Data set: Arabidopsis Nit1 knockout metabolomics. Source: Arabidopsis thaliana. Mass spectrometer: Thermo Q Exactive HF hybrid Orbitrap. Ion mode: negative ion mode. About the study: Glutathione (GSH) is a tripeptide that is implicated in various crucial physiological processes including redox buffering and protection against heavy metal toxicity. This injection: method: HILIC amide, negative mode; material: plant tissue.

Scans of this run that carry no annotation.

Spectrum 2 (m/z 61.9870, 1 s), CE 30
major (above 50% of base peak) | 61.9870

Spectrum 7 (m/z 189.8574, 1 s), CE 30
major (above 50% of base peak) | 143.8642, 161.8749
moderate (15-50%) | 189.8575, 61.9870
minor (below 15%) | 101.9507

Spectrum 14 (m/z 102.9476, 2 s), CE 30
major (above 50% of base peak) | 87.9241
moderate (15-50%) | 58.9576
minor (below 15%) | 89.9527, 53.1434, 84.4045, 61.2278, 97.3579, 70.2305, 52.8688, 66.4222

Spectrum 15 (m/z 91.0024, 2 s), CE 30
major (above 50% of base peak) | 71.6197, 73.9334, 61.2623, 54.1605, 60.0529

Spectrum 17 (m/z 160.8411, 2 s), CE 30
major (above 50% of base peak) | 160.8413
minor (below 15%) | 73.0281, 85.0284

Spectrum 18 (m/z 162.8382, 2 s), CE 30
major (above 50% of base peak) | 162.8383
minor (below 15%) | 61.9870

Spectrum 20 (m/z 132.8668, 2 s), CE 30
major (above 50% of base peak) | 132.8668
minor (below 15%) | 115.0026, 103.0582

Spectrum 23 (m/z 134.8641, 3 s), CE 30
major (above 50% of base peak) | 134.8643

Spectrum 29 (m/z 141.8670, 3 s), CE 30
major (above 50% of base peak) | 141.8672
minor (below 15%) | 69.2101

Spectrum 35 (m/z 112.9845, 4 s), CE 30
major (above 50% of base peak) | 68.9946, 58.7241, 74.1706, 75.7417, 62.0299, 64.8576

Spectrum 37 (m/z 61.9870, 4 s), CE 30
major (above 50% of base peak) | 61.9870

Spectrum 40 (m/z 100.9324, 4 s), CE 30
major (above 50% of base peak) | 100.9324
moderate (15-50%) | 73.0284
